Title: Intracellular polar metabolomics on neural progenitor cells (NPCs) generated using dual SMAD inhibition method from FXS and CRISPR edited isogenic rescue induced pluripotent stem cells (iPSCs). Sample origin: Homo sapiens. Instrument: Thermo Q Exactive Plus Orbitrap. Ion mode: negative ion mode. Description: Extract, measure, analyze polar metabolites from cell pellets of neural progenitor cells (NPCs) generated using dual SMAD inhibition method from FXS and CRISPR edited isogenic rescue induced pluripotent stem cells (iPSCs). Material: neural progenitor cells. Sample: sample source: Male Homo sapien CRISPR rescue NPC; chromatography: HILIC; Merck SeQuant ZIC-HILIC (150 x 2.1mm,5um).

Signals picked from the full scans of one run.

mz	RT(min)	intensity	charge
199.115	2.27	2.1e5	-
152.034	2.27	9.1e4	-
143.070	2.27	7.8e4	-
188.038	2.27	7.6e4	-
242.176	2.29	3.0e5	1
217.976	2.29	9.2e4	-
136.039	2.29	8.0e4	-
203.001	2.32	4.5e5	-
163.075	2.32	1.0e5	-
144.066	2.32	9.8e4	-
415.140	2.32	9.8e4	1
130.050	2.32	9.0e4	-
90.026	2.32	7.3e4	-
245.139	2.32	8.1e4	-
145.086	2.34	1.4e5	-
135.011	2.34	1.0e5	-
721.400	2.34	1.0e5	-
229.108	2.34	9.4e4	-
185.117	2.34	8.1e4	-
241.108	2.34	7.1e4	-
76.003	2.36	2.3e5	-
176.046	2.36	1.3e5	-
194.905	2.36	1.3e5	-
115.050	2.36	1.0e5	-
126.055	2.36	9.8e4	-
97.003	2.36	8.2e4	-
180.077	2.36	8.0e4	-
108.032	2.36	7.8e4	-
100.998	2.36	7.7e4	-
544.282	2.39	1.5e5	1
127.075	2.39	1.2e5	-
154.086	2.39	9.0e4	-
396.160	2.39	1.0e5	1
236.093	2.41	3.5e5	-
213.963	2.41	2.4e5	-
171.102	2.41	1.9e5	-
149.060	2.41	1.3e5	-
157.086	2.41	1.2e5	-
330.204	2.41	1.1e5	-
357.215	2.41	8.4e4	-
187.097	2.41	7.9e4	-
556.234	2.42	1.8e5	1
485.092	2.42	7.1e4	1
117.909	2.43	6.5e5	-
202.108	2.43	3.2e5	-
94.003	2.43	2.9e5	-
366.215	2.43	1.7e5	1
140.045	2.43	1.5e5	-
283.119	2.43	1.5e5	-
116.898	2.43	1.4e5	-
160.889	2.43	1.2e5	-
79.029	2.43	1.1e5	-
168.040	2.43	9.9e4	-
260.114	2.43	9.6e4	-
100.984	2.43	9.6e4	-
126.018	2.43	9.3e4	-
166.050	2.43	8.7e4	-
286.177	2.43	8.7e4	-
254.698	2.43	8.5e4	-
277.123	2.46	2.9e5	1
162.900	2.46	2.0e5	-
116.865	2.46	1.8e5	-
151.061	2.46	1.8e5	-
122.071	2.46	1.3e5	-
118.003	2.46	1.3e5	-
118.894	2.46	1.2e5	-
328.793	2.46	1.2e5	-
121.003	2.46	9.9e4	-
106.048	2.46	9.9e4	-
137.071	2.46	9.2e4	-
139.061	2.46	7.9e4	-
97.181	2.46	7.4e4	-
226.891	2.48	5.4e5	-
147.030	2.48	1.4e5	-
266.089	2.48	1.4e5	-
197.082	2.48	1.1e5	-
182.046	2.48	1.1e5	-
149.054	2.48	1.1e5	-
180.077	2.48	1.1e5	-
172.070	2.48	1.1e5	-
115.029	2.48	1.0e5	-
170.046	2.48	1.0e5	-
108.901	2.48	9.4e4	-
162.041	2.48	9.2e4	-
201.089	2.48	8.8e4	-
218.104	2.48	8.7e4	-
187.073	2.48	8.4e4	-
95.060	2.48	8.4e4	-
149.082	2.48	8.3e4	-
158.054	2.48	8.1e4	-
271.095	2.48	7.8e4	-
172.990	2.51	6.5e5	-
324.798	2.51	3.6e5	-
326.795	2.51	2.7e5	-
92.927	2.51	2.7e5	-
94.924	2.51	2.2e5	-
322.801	2.51	2.2e5	-
334.862	2.51	1.3e5	-
336.859	2.51	1.1e5	-
220.852	2.51	8.2e4	-
164.897	2.53	1.2e5	-
116.911	2.55	3.6e5	-
136.047	2.55	3.0e5	-
165.893	2.55	1.7e5	-
118.861	2.55	1.7e5	-
167.057	2.55	1.7e5	-
107.037	2.55	1.1e5	-
199.073	2.55	9.3e4	-
118.908	2.58	4.3e5	-
116.909	2.58	2.9e5	-
118.906	2.58	2.9e5	-
116.912	2.58	1.2e5	-
90.970	2.58	1.1e5	-
248.582	2.58	7.2e4	-
78.917	2.60	1.1e5	-
220.101	2.60	8.0e4	-
206.996	2.60	7.4e4	-
171.011	2.62	3.7e5	-
149.000	2.62	2.2e5	-
80.915	2.62	1.4e5	-
168.049	2.62	7.6e4	-
180.033	2.65	5.2e5	-
166.050	2.65	8.3e4	-
142.948	2.67	2.2e5	-
104.974	2.67	1.1e5	-
140.950	2.70	3.1e5	-
76.987	2.70	1.0e5	-
169.097	2.72	4.2e5	-
93.000	2.72	8.8e4	-
130.929	2.72	7.4e4	-
74.989	2.74	1.8e5	-
175.062	2.77	7.8e5	-
99.019	2.77	7.2e5	-
108.019	2.77	6.7e5	-
162.066	2.77	6.6e5	-
116.024	2.77	3.5e5	-
135.066	2.77	3.2e5	-
94.003	2.77	3.2e5	-
119.060	2.77	3.1e5	-
158.046	2.77	3.0e5	-
150.030	2.77	2.8e5	-
138.030	2.77	2.6e5	-
152.045	2.77	2.6e5	-
212.094	2.77	2.5e5	-
156.056	2.77	2.5e5	-
142.040	2.77	2.3e5	-
147.030	2.77	2.2e5	-
174.066	2.77	2.1e5	-
89.013	2.77	2.1e5	-
155.035	2.77	1.8e5	-
176.046	2.77	1.7e5	-
115.050	2.77	1.7e5	-
176.082	2.77	1.6e5	-
199.073	2.77	1.6e5	-
203.057	2.77	1.5e5	-
170.046	2.77	1.5e5	-
136.998	2.77	1.4e5	-
140.045	2.77	1.4e5	-
137.046	2.77	1.4e5	-
158.054	2.77	1.3e5	-
201.089	2.77	1.3e5	-
215.093	2.77	1.3e5	-
126.018	2.77	1.2e5	-
93.044	2.77	1.2e5	-
217.072	2.77	1.2e5	-
172.070	2.77	1.2e5	-
218.068	2.77	1.2e5	-
79.029	2.77	1.1e5	-
147.055	2.77	1.1e5	-
100.003	2.77	1.1e5	-
218.104	2.77	1.1e5	-
178.072	2.77	1.1e5	-
213.077	2.77	1.1e5	-
154.061	2.77	1.1e5	-
207.088	2.77	1.0e5	-
141.066	2.77	1.0e5	-
182.046	2.77	1.0e5	-
129.038	2.77	1.0e5	-
137.071	2.77	9.7e4	-
189.041	2.77	9.5e4	-
165.066	2.77	9.2e4	-
95.060	2.77	9.1e4	-
125.071	2.77	9.0e4	-
164.057	2.77	8.7e4	-
187.097	2.77	8.5e4	-
220.083	2.77	8.1e4	-
190.061	2.77	8.0e4	-
164.065	2.77	7.9e4	-
241.072	2.77	7.6e4	-
149.071	2.77	7.0e4	-
181.051	2.77	7.0e4	-
174.041	2.79	9.2e4	-
144.019	2.79	8.7e4	-
139.006	2.82	2.3e5	-
279.102	2.82	2.0e5	-
220.065	2.82	1.0e5	-
139.974	2.82	7.3e4	-
116.927	2.84	7.9e5	-
115.039	2.84	6.4e5	-
136.039	2.84	8.5e4	-
